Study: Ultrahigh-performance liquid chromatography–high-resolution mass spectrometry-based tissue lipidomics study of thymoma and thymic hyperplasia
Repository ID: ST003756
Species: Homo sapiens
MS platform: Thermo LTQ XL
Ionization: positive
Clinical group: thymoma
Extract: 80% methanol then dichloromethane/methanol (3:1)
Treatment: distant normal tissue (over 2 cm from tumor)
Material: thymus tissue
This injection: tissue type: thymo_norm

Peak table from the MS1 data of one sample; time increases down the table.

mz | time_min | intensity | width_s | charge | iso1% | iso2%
386.377 | 5.73 | 6.0e3 | 25 | - | - | -
738.506 | 5.75 | 2.2e4 | 18 | 1 | 49 | -
429.420 | 5.75 | 1.1e4 | 22 | - | - | -
485.467 | 5.75 | 6.2e3 | 28 | - | - | -
494.493 | 5.77 | 1.9e4 | 15 | 1 | 35 | -
631.495 | 5.77 | 1.3e4 | 15 | 1 | 42 | -
795.571 | 5.77 | 8.4e3 | 25 | - | - | -
200.149 | 5.77 | 6.6e3 | 8 | - | - | -
111.091 | 5.78 | 4.5e4 | 27 | - | - | -
275.278 | 5.78 | 6.0e3 | 43 | - | - | -
384.337 | 5.80 | 1.5e4 | 31 | - | - | -
721.573 | 5.80 | 1.1e4 | 19 | - | - | -
773.530 | 5.80 | 1.1e4 | 14 | - | - | -
539.162 | 5.80 | 9.6e3 | 20 | - | - | -
1193.803 | 5.80 | 8.5e3 | 13 | - | - | -
794.569 | 5.81 | 1.7e4 | 24 | - | - | -
586.437 | 5.81 | 1.1e4 | 15 | 1 | 42 | -
463.377 | 5.81 | 8.6e3 | 13 | - | - | -
485.359 | 5.81 | 6.1e3 | 13 | - | - | -
810.527 | 5.83 | 3.5e4 | 28 | 1 | 42 | 13
836.543 | 5.83 | 8.7e3 | 17 | 1 | 50 | -
878.614 | 5.83 | 6.3e3 | 19 | - | - | -
1192.802 | 5.85 | 9.4e3 | 15 | - | - | -
384.331 | 5.85 | 6.4e3 | 11 | - | - | -
822.599 | 5.86 | 1.0e4 | 19 | 1 | 50 | -
806.679 | 5.88 | 8.9e3 | 14 | - | - | -
806.506 | 5.90 | 1.6e4 | 15 | 1 | 48 | -
806.481 | 5.90 | 9.9e3 | 6 | 1 | 64 | -
151.036 | 5.90 | 7.1e3 | 13 | - | - | -
807.601 | 5.91 | 3.0e4 | 12 | 1 | 25 | 32
772.526 | 5.91 | 2.0e4 | 18 | - | - | -
198.279 | 5.91 | 1.6e4 | 12 | - | - | -
200.145 | 5.91 | 1.1e4 | 18 | - | - | -
201.645 | 5.91 | 1.1e4 | 14 | - | - | -
1041.703 | 5.91 | 9.6e3 | 10 | 1 | 60 | -
766.534 | 5.91 | 7.3e3 | 8 | - | - | -
422.762 | 5.91 | 7.3e3 | 8 | 2 | 46 | -
102.129 | 5.91 | 6.5e3 | 21 | - | - | -
1024.677 | 5.93 | 6.4e4 | 11 | 1 | 48 | 17
790.574 | 5.93 | 2.8e4 | 17 | 1 | 47 | -
714.506 | 5.93 | 2.6e4 | 15 | 1 | 42 | -
810.575 | 5.93 | 9.0e3 | 13 | - | - | -
807.682 | 5.93 | 6.1e3 | 9 | - | - | -
764.559 | 5.94 | 5.7e4 | 13 | 1 | 44 | -
806.537 | 5.96 | 4.0e4 | 13 | 1 | 52 | 14
828.549 | 5.96 | 1.7e4 | 18 | 1 | 50 | -
1194.816 | 5.96 | 1.6e4 | 12 | 1 | 81 | 34
806.651 | 5.96 | 1.5e4 | 13 | 1 | 46 | -
429.392 | 5.96 | 1.4e4 | 13 | 1 | 35 | -
806.470 | 5.96 | 9.5e3 | 6 | 1 | 45 | -
200.148 | 5.96 | 8.9e3 | 4 | - | - | -
770.569 | 5.97 | 5.0e4 | 25 | - | - | -
554.477 | 5.97 | 2.3e4 | 9 | 1 | 34 | -
806.514 | 5.97 | 1.6e4 | 12 | 1 | 57 | -
691.575 | 5.97 | 1.4e4 | 10 | 1 | 38 | -
806.666 | 5.97 | 1.1e4 | 12 | 1 | 70 | -
338.328 | 5.97 | 8.6e3 | 7 | - | - | -
806.628 | 5.99 | 1.6e4 | 14 | 1 | 53 | -
722.511 | 5.99 | 1.4e4 | 16 | - | - | -
806.487 | 5.99 | 1.2e4 | 12 | - | - | -
858.599 | 6.01 | 3.2e4 | 20 | 1 | 49 | 20
806.631 | 6.01 | 1.3e4 | 7 | 1 | 66 | -
786.527 | 6.02 | 4.0e4 | 28 | - | - | -
807.540 | 6.02 | 1.7e4 | 9 | - | - | -
708.510 | 6.02 | 8.3e3 | 34 | - | - | -
806.446 | 6.02 | 6.3e3 | 7 | - | - | -
904.591 | 6.06 | 1.6e4 | 15 | 1 | 55 | -
767.686 | 6.06 | 1.4e4 | 19 | 1 | 47 | -
555.546 | 6.06 | 7.5e3 | 4 | - | - | -
890.573 | 6.07 | 1.5e4 | 11 | 1 | 51 | -
572.441 | 6.07 | 7.5e3 | 14 | - | - | -
384.371 | 6.07 | 5.9e3 | 17 | - | - | -
813.529 | 6.09 | 6.5e3 | 13 | - | - | -
808.601 | 6.10 | 1.3e4 | 7 | - | - | -
706.597 | 6.12 | 1.8e4 | 4 | - | - | -
703.327 | 6.12 | 1.2e4 | 16 | - | - | -
841.524 | 6.12 | 1.1e4 | 21 | - | - | -
338.321 | 6.12 | 7.2e3 | 37 | - | - | -
773.538 | 6.13 | 6.7e4 | 17 | 1 | 37 | -
703.661 | 6.13 | 3.5e4 | 7 | 1 | 47 | -
371.265 | 6.13 | 2.7e4 | 17 | - | - | -
703.682 | 6.13 | 2.7e4 | 9 | 1 | 43 | 17
715.551 | 6.13 | 2.5e4 | 15 | 2 | 106 | -
771.572 | 6.13 | 2.0e4 | 28 | - | - | -
1066.834 | 6.13 | 1.2e4 | 10 | 1 | 78 | -
704.462 | 6.13 | 1.2e4 | 7 | - | - | -
1074.335 | 6.13 | 1.1e4 | 7 | - | - | -
723.550 | 6.13 | 1.0e4 | 17 | 2 | 54 | -
703.257 | 6.13 | 9.7e3 | 9 | 1 | 51 | -
703.872 | 6.13 | 8.3e3 | 14 | 1 | 47 | 57
800.580 | 6.13 | 7.8e3 | 14 | - | - | -
704.052 | 6.13 | 7.7e3 | 11 | 3 | 123 | -
703.277 | 6.13 | 7.1e3 | 5 | 1 | 67 | -
703.044 | 6.13 | 6.6e3 | 5 | - | - | -
709.028 | 6.13 | 6.1e3 | 16 | - | - | -
741.530 | 6.15 | 3.7e4 | 15 | 1 | 44 | -
704.525 | 6.15 | 2.1e4 | 7 | 1 | 39 | -
685.567 | 6.15 | 1.7e4 | 13 | - | - | -
704.443 | 6.15 | 1.1e4 | 17 | - | - | -
703.319 | 6.15 | 1.0e4 | 14 | - | - | -
703.294 | 6.15 | 8.9e3 | 7 | 1 | 67 | -
704.741 | 6.15 | 7.4e3 | 13 | - | - | -
705.647 | 6.15 | 7.1e3 | 15 | - | - | -
702.576 | 6.15 | 6.4e3 | 13 | - | - | -
703.208 | 6.15 | 6.1e3 | 12 | - | - | -
703.973 | 6.15 | 6.0e3 | 7 | - | - | -
704.531 | 6.17 | 3.4e4 | 17 | 1 | 24 | -
727.561 | 6.17 | 1.5e4 | 13 | - | - | -
200.147 | 6.17 | 1.3e4 | 8 | - | - | -
715.060 | 6.17 | 1.1e4 | 9 | - | - | -
703.856 | 6.17 | 9.5e3 | 4 | - | - | -
703.956 | 6.17 | 7.6e3 | 12 | 3 | 78 | -
705.519 | 6.17 | 7.4e3 | 15 | - | - | -
703.927 | 6.17 | 6.9e3 | 13 | 3 | 71 | -
723.048 | 6.18 | 3.2e4 | 14 | - | - | -
704.654 | 6.18 | 2.1e4 | 13 | - | - | -
704.500 | 6.18 | 2.0e4 | 16 | - | - | -
1067.337 | 6.18 | 1.9e4 | 10 | 1 | 33 | -
176.022 | 6.18 | 1.4e4 | 15 | - | - | -
705.751 | 6.18 | 9.0e3 | 11 | - | - | -
704.753 | 6.18 | 8.4e3 | 11 | - | - | -
907.515 | 6.18 | 8.2e3 | 22 | - | - | -
384.360 | 6.18 | 7.4e3 | 10 | - | - | -
704.042 | 6.18 | 6.4e3 | 9 | - | - | -
704.122 | 6.18 | 6.2e3 | 15 | 3 | 192 | -
792.589 | 6.20 | 2.7e4 | 26 | 1 | 54 | -
706.510 | 6.20 | 1.4e4 | 9 | - | - | -
703.899 | 6.20 | 1.1e4 | 9 | - | - | -
391.778 | 6.20 | 8.2e3 | 11 | - | - | -
775.544 | 6.20 | 7.2e3 | 12 | - | - | -
336.327 | 6.20 | 6.1e3 | 13 | - | - | -
740.558 | 6.21 | 5.5e4 | 20 | 1 | 38 | -
787.529 | 6.21 | 2.4e4 | 21 | 1 | 41 | -
776.579 | 6.21 | 1.4e4 | 15 | 1 | 48 | -
703.905 | 6.21 | 1.0e4 | 15 | 2 | 77 | -
703.311 | 6.21 | 1.0e4 | 18 | 2 | 134 | -
1073.830 | 6.21 | 8.8e3 | 11 | 1 | 98 | -
714.556 | 6.21 | 8.3e3 | 13 | - | - | -
703.268 | 6.21 | 8.0e3 | 14 | - | - | -
707.598 | 6.21 | 7.7e3 | 10 | - | - | -
686.570 | 6.21 | 7.7e3 | 15 | - | - | -
750.563 | 6.21 | 7.2e3 | 19 | - | - | -
966.125 | 6.21 | 7.1e3 | 19 | - | - | -
842.527 | 6.21 | 6.7e3 | 10 | - | - | -
704.278 | 6.21 | 6.4e3 | 11 | - | - | -
704.606 | 6.23 | 7.1e4 | 18 | 1 | 27 | -
175.896 | 6.23 | 3.0e4 | 27 | - | - | -
722.546 | 6.23 | 3.0e4 | 14 | - | - | -
703.709 | 6.23 | 2.5e4 | 16 | 1 | 38 | -
703.451 | 6.23 | 2.2e4 | 16 | 3 | 69 | -
703.441 | 6.23 | 1.9e4 | 15 | 1 | 53 | 33
864.630 | 6.23 | 1.6e4 | 7 | - | - | -
703.801 | 6.23 | 1.3e4 | 18 | - | - | -
176.147 | 6.23 | 1.3e4 | 28 | - | - | -
680.485 | 6.23 | 9.6e3 | 10 | - | - | -
703.240 | 6.23 | 9.2e3 | 6 | - | - | -
786.542 | 6.23 | 7.7e3 | 14 | - | - | -
231.116 | 6.23 | 7.0e3 | 18 | - | - | -
884.618 | 6.23 | 6.7e3 | 9 | - | - | -
704.195 | 6.23 | 6.1e3 | 6 | - | - | -
704.144 | 6.23 | 6.0e3 | 9 | 3 | 169 | -
726.559 | 6.24 | 6.9e4 | 14 | - | - | -
703.653 | 6.24 | 4.9e4 | 17 | - | - | -
703.509 | 6.24 | 4.6e4 | 18 | 1 | 45 | -
703.498 | 6.24 | 4.4e4 | 13 | 1 | 25 | 13
703.669 | 6.24 | 3.9e4 | 17 | - | - | -
703.716 | 6.24 | 2.2e4 | 18 | 1 | 43 | -
707.583 | 6.24 | 1.8e4 | 20 | - | - | -
703.794 | 6.24 | 1.5e4 | 15 | 1 | 45 | 34
728.518 | 6.24 | 1.4e4 | 10 | - | - | -
703.345 | 6.24 | 1.1e4 | 13 | 1 | 72 | -
771.548 | 6.24 | 1.1e4 | 12 | 1 | 67 | -
703.337 | 6.24 | 1.0e4 | 15 | 1 | 60 | -
703.171 | 6.24 | 7.4e3 | 8 | - | - | -
703.283 | 6.24 | 6.9e3 | 13 | - | - | -
704.133 | 6.24 | 6.2e3 | 11 | 3 | 162 | -
703.362 | 6.26 | 1.5e4 | 13 | 3 | 156 | -
703.759 | 6.26 | 1.4e4 | 17 | 1 | 45 | 66
703.914 | 6.26 | 9.6e3 | 13 | - | - | -
371.766 | 6.26 | 9.2e3 | 20 | - | - | -
752.561 | 6.26 | 8.4e3 | 10 | - | - | -
772.574 | 6.26 | 6.9e3 | 30 | - | - | -
703.478 | 6.27 | 3.0e4 | 13 | - | - | -
703.736 | 6.27 | 2.3e4 | 9 | - | - | -
703.724 | 6.27 | 1.8e4 | 18 | - | - | -
703.766 | 6.27 | 1.5e4 | 18 | 1 | 40 | -
704.492 | 6.27 | 1.4e4 | 22 | 1 | 41 | 54
709.545 | 6.27 | 1.2e4 | 21 | - | - | -
703.303 | 6.27 | 9.1e3 | 13 | 1 | 67 | -
703.686 | 6.29 | 2.5e4 | 20 | 1 | 37 | -
703.460 | 6.29 | 2.2e4 | 19 | 3 | 68 | -
705.480 | 6.29 | 8.9e3 | 16 | - | - | -
704.384 | 6.29 | 7.9e3 | 7 | - | - | -
704.066 | 6.29 | 7.7e3 | 16 | - | - | -
518.492 | 6.29 | 7.2e3 | 7 | - | - | -
703.993 | 6.29 | 6.8e3 | 13 | 3 | 87 | -
703.226 | 6.29 | 6.2e3 | 10 | - | - | -
703.645 | 6.30 | 5.0e4 | 19 | 1 | 52 | -
703.501 | 6.30 | 2.2e4 | 11 | 1 | 50 | -
703.412 | 6.30 | 1.7e4 | 16 | 3 | 103 | -
703.781 | 6.30 | 1.6e4 | 17 | - | - | -
703.854 | 6.30 | 9.8e3 | 15 | 1 | 51 | -
214.090 | 6.30 | 7.2e3 | 10 | - | - | -
703.830 | 6.32 | 1.2e4 | 16 | - | - | -
703.842 | 6.32 | 1.2e4 | 18 | - | - | -
766.528 | 6.33 | 1.7e4 | 20 | - | - | -
703.399 | 6.33 | 1.2e4 | 10 | - | - | -
732.622 | 6.33 | 9.7e3 | 12 | - | - | -
1106.835 | 6.33 | 8.5e3 | 10 | - | - | -
755.539 | 6.33 | 8.3e3 | 6 | - | - | -
185.492 | 6.33 | 6.2e3 | 14 | - | - | -
782.489 | 6.35 | 3.6e4 | 15 | - | - | -
200.146 | 6.35 | 2.1e4 | 16 | - | - | -
185.377 | 6.35 | 1.2e4 | 15 | - | - | -
783.607 | 6.36 | 5.1e4 | 19 | - | - | -
820.523 | 6.36 | 3.4e4 | 15 | - | - | -
755.051 | 6.36 | 1.7e4 | 12 | 2 | 85 | -
783.664 | 6.36 | 1.5e4 | 12 | - | - | -
782.275 | 6.36 | 1.1e4 | 5 | 2 | 115 | -
783.411 | 6.36 | 1.0e4 | 5 | 3 | 76 | -
966.125 | 6.36 | 1.0e4 | 5 | - | - | -
782.065 | 6.36 | 7.0e3 | 5 | 3 | 154 | -
782.170 | 6.36 | 6.7e3 | 10 | - | - | -
863.627 | 6.38 | 4.3e4 | 19 | - | - | -
791.539 | 6.38 | 3.8e4 | 16 | - | - | -
195.645 | 6.38 | 3.0e4 | 18 | 2 | 14 | -
786.579 | 6.38 | 2.9e4 | 17 | 1 | 17 | -
703.463 | 6.38 | 1.9e4 | 8 | - | - | -
704.520 | 6.38 | 1.6e4 | 11 | - | - | -
783.709 | 6.38 | 1.3e4 | 5 | - | - | -
790.553 | 6.38 | 1.3e4 | 4 | - | - | -
782.323 | 6.38 | 1.3e4 | 8 | 3 | 206 | -
800.578 | 6.38 | 1.2e4 | 22 | - | - | -
782.862 | 6.38 | 1.1e4 | 15 | - | - | -
782.821 | 6.38 | 9.7e3 | 14 | - | - | -
754.062 | 6.38 | 8.7e3 | 15 | 2 | 66 | -
721.585 | 6.38 | 8.6e3 | 16 | - | - | -
618.321 | 6.38 | 7.1e3 | 7 | - | - | -
1145.839 | 6.38 | 7.1e3 | 9 | 2 | 127 | -
784.507 | 6.38 | 6.8e3 | 15 | - | - | -
731.597 | 6.40 | 4.4e4 | 20 | - | - | -
424.451 | 6.40 | 1.4e4 | 15 | - | - | -
782.787 | 6.40 | 1.2e4 | 13 | 1 | 66 | -
762.045 | 6.40 | 1.2e4 | 10 | - | - | -
785.122 | 6.40 | 6.7e3 | 14 | - | - | -
782.684 | 6.41 | 3.1e4 | 15 | 1 | 30 | -
782.466 | 6.41 | 2.8e4 | 10 | 1 | 52 | -
200.151 | 6.41 | 1.9e4 | 4 | - | - | -
808.549 | 6.41 | 1.9e4 | 5 | - | - | -
195.896 | 6.41 | 1.6e4 | 17 | - | - | -
783.686 | 6.41 | 1.5e4 | 15 | - | - | -
898.536 | 6.41 | 1.4e4 | 18 | - | - | -
782.751 | 6.41 | 1.4e4 | 17 | - | - | -
732.515 | 6.41 | 1.2e4 | 9 | 1 | 57 | -
867.525 | 6.41 | 8.8e3 | 6 | - | - | -
782.307 | 6.41 | 8.7e3 | 15 | - | - | -
410.761 | 6.41 | 8.6e3 | 19 | - | - | -
801.541 | 6.41 | 7.9e3 | 10 | 2 | 64 | -
195.771 | 6.41 | 7.3e3 | 14 | - | - | -
732.635 | 6.41 | 6.3e3 | 8 | - | - | -
732.460 | 6.41 | 6.2e3 | 6 | - | - | -
171.992 | 6.41 | 6.0e3 | 5 | - | - | -
706.513 | 6.41 | 5.9e3 | 6 | - | - | -
790.536 | 6.43 | 5.9e4 | 20 | - | - | -
805.553 | 6.43 | 3.9e4 | 16 | - | - | -
782.672 | 6.43 | 3.4e4 | 10 | 1 | 42 | -
754.536 | 6.43 | 1.7e4 | 19 | - | - | -
782.386 | 6.43 | 1.5e4 | 12 | 3 | 120 | -
808.683 | 6.43 | 7.3e3 | 8 | - | - | -
767.688 | 6.43 | 7.2e3 | 13 | - | - | -
782.516 | 6.44 | 5.1e4 | 14 | 1 | 45 | -
808.640 | 6.44 | 1.4e4 | 11 | - | - | -
782.369 | 6.44 | 1.3e4 | 14 | 2 | 54 | -
732.507 | 6.44 | 1.2e4 | 11 | 1 | 57 | -
782.894 | 6.44 | 1.2e4 | 9 | - | - | -
808.531 | 6.44 | 1.2e4 | 11 | - | - | -
782.263 | 6.44 | 7.3e3 | 12 | - | - | -
242.175 | 6.44 | 6.7e3 | 15 | - | - | -
782.250 | 6.44 | 6.0e3 | 6 | - | - | -
749.531 | 6.46 | 3.6e4 | 25 | - | - | -
703.508 | 6.46 | 2.0e4 | 7 | 1 | 47 | -
809.617 | 6.46 | 1.9e4 | 11 | - | - | -
783.492 | 6.46 | 1.8e4 | 15 | - | - | -
200.145 | 6.46 | 1.8e4 | 4 | - | - | -
384.336 | 6.46 | 1.2e4 | 18 | - | - | -
762.547 | 6.46 | 1.1e4 | 8 | - | - | -
1165.910 | 6.46 | 1.1e4 | 13 | - | - | -
929.594 | 6.46 | 7.6e3 | 15 | - | - | -
811.593 | 6.47 | 6.4e4 | 15 | - | - | -
703.619 | 6.47 | 3.0e4 | 15 | - | - | -
782.475 | 6.47 | 2.2e4 | 11 | 1 | 35 | -
783.510 | 6.47 | 1.9e4 | 8 | - | - | -
661.527 | 6.47 | 1.3e4 | 15 | - | - | -
783.727 | 6.47 | 1.2e4 | 11 | - | - | -
782.330 | 6.47 | 1.2e4 | 11 | 2 | 59 | -
866.520 | 6.47 | 1.0e4 | 16 | - | - | -
724.518 | 6.47 | 9.7e3 | 15 | - | - | -
782.935 | 6.47 | 6.3e3 | 8 | - | - | -
782.412 | 6.49 | 1.9e4 | 16 | 1 | 49 | -
821.526 | 6.49 | 1.3e4 | 15 | - | - | -
705.601 | 6.49 | 1.3e4 | 9 | - | - | -
782.743 | 6.49 | 1.3e4 | 17 | 1 | 50 | -
759.594 | 6.49 | 9.4e3 | 4 | - | - | -
783.413 | 6.49 | 7.6e3 | 7 | 3 | 83 | -
770.512 | 6.49 | 7.3e3 | 16 | - | - | -
732.593 | 6.50 | 2.5e4 | 11 | 1 | 39 | -
782.403 | 6.50 | 1.9e4 | 15 | 3 | 105 | -
782.420 | 6.50 | 1.9e4 | 15 | 1 | 48 | -
830.565 | 6.50 | 1.7e4 | 13 | 1 | 66 | -
768.592 | 6.50 | 1.6e4 | 19 | 1 | 63 | 28
928.590 | 6.50 | 1.5e4 | 16 | - | - | -
790.591 | 6.50 | 1.4e4 | 5 | - | - | -
732.612 | 6.50 | 1.2e4 | 12 | - | - | -
782.345 | 6.50 | 1.0e4 | 18 | 2 | 65 | -
792.542 | 6.50 | 9.2e3 | 16 | - | - | -
783.374 | 6.50 | 8.3e3 | 7 | - | - | -
899.540 | 6.50 | 8.1e3 | 16 | - | - | -
183.141 | 6.50 | 6.9e3 | 18 | - | - | -
703.701 | 6.50 | 6.6e3 | 5 | - | - | -
782.503 | 6.52 | 5.0e4 | 18 | 1 | 43 | -
782.642 | 6.52 | 4.8e4 | 17 | 1 | 34 | -
735.563 | 6.52 | 4.1e4 | 18 | - | - | -
782.651 | 6.52 | 3.3e4 | 13 | 1 | 49 | -
783.644 | 6.52 | 2.6e4 | 16 | - | - | -
782.452 | 6.52 | 2.3e4 | 13 | - | - | -
732.490 | 6.52 | 1.2e4 | 17 | - | - | -
241.532 | 6.52 | 6.8e3 | 17 | - | - | -
315.469 | 6.52 | 6.3e3 | 12 | - | - | -
703.660 | 6.53 | 1.1e4 | 9 | - | - | -
750.534 | 6.53 | 1.1e4 | 26 | - | - | -
808.667 | 6.53 | 9.5e3 | 8 | - | - | -
189.097 | 6.53 | 9.0e3 | 37 | - | - | -
755.605 | 6.53 | 8.5e3 | 6 | - | - | -
756.612 | 6.53 | 6.7e3 | 7 | - | - | -
104.107 | 6.53 | 6.4e3 | 5 | - | - | -
782.377 | 6.55 | 1.2e4 | 13 | - | - | -
852.558 | 6.55 | 8.5e3 | 8 | - | - | -
703.632 | 6.56 | 2.1e4 | 4 | - | - | -
783.529 | 6.56 | 1.9e4 | 5 | - | - | -
202.149 | 6.56 | 8.2e3 | 15 | - | - | -
431.411 | 6.56 | 7.3e3 | 4 | - | - | -
757.565 | 6.56 | 6.5e3 | 4 | - | - | -
457.436 | 6.56 | 5.9e3 | 14 | - | - | -
318.300 | 6.58 | 6.0e3 | 15 | - | - | -
930.605 | 6.58 | 6.0e3 | 9 | - | - | -
708.511 | 6.58 | 6.0e3 | 9 | - | - | -
338.331 | 6.61 | 1.2e4 | 7 | - | - | -
794.568 | 6.61 | 8.6e3 | 7 | - | - | -
792.575 | 6.62 | 1.5e4 | 19 | - | - | -
122.125 | 6.62 | 1.0e4 | 10 | - | - | -
192.610 | 6.62 | 9.6e3 | 11 | - | - | -
728.560 | 6.62 | 8.0e3 | 21 | - | - | -
681.484 | 6.62 | 7.8e3 | 21 | - | - | -
724.528 | 6.64 | 6.7e4 | 21 | - | - | -
797.526 | 6.64 | 2.6e4 | 19 | - | - | -
429.373 | 6.64 | 2.3e4 | 13 | - | - | -
758.325 | 6.64 | 1.8e4 | 6 | 1 | 77 | -
758.816 | 6.64 | 1.6e4 | 7 | 2 | 86 | -
759.396 | 6.64 | 1.6e4 | 19 | - | - | -
794.053 | 6.64 | 1.5e4 | 16 | - | - | -
846.541 | 6.64 | 1.4e4 | 9 | - | - | -
758.231 | 6.64 | 1.2e4 | 21 | - | - | -
743.052 | 6.64 | 1.0e4 | 10 | 2 | 117 | -
759.164 | 6.64 | 9.9e3 | 6 | - | - | -
384.338 | 6.64 | 9.5e3 | 11 | - | - | -
200.152 | 6.64 | 9.2e3 | 6 | - | - | -
812.595 | 6.64 | 8.8e3 | 19 | - | - | -
241.524 | 6.64 | 8.8e3 | 14 | - | - | -
759.144 | 6.64 | 8.6e3 | 5 | - | - | -
606.509 | 6.64 | 6.1e3 | 15 | - | - | -
758.665 | 6.65 | 6.2e4 | 20 | - | - | -
759.475 | 6.65 | 2.8e4 | 4 | 1 | 45 | -
816.588 | 6.65 | 1.8e4 | 21 | - | - | -
758.846 | 6.65 | 1.5e4 | 6 | - | - | -
758.903 | 6.65 | 1.5e4 | 10 | 3 | 90 | -
758.981 | 6.65 | 1.4e4 | 9 | - | - | -
1156.823 | 6.65 | 1.4e4 | 8 | - | - | -
966.086 | 6.65 | 1.4e4 | 8 | - | - | -
759.213 | 6.65 | 1.4e4 | 8 | 2 | 145 | -
759.024 | 6.65 | 1.3e4 | 4 | 3 | 94 | -
759.040 | 6.65 | 1.3e4 | 18 | 3 | 102 | -
760.884 | 6.65 | 1.1e4 | 11 | - | - | -
752.543 | 6.65 | 1.1e4 | 24 | - | - | -
757.965 | 6.65 | 1.0e4 | 6 | 3 | 190 | -
790.041 | 6.65 | 7.4e3 | 12 | - | - | -
200.154 | 6.65 | 6.5e3 | 10 | - | - | -
757.659 | 6.65 | 6.4e3 | 6 | - | - | -
698.512 | 6.67 | 4.9e4 | 19 | 1 | 39 | -
760.552 | 6.67 | 4.1e4 | 9 | - | - | -
769.559 | 6.67 | 3.3e4 | 9 | - | - | -
758.753 | 6.67 | 2.9e4 | 13 | 1 | 55 | 24
189.770 | 6.67 | 2.6e4 | 18 | - | - | -
777.541 | 6.67 | 2.5e4 | 16 | - | - | -
168.462 | 6.67 | 2.5e4 | 12 | - | - | -
758.853 | 6.67 | 2.5e4 | 18 | 3 | 69 | -
758.909 | 6.67 | 1.9e4 | 17 | 3 | 69 | -
703.557 | 6.67 | 1.9e4 | 10 | - | - | -
757.573 | 6.67 | 1.7e4 | 19 | 2 | 82 | -
759.384 | 6.67 | 1.6e4 | 8 | 3 | 124 | -
758.943 | 6.67 | 1.5e4 | 16 | 2 | 132 | -
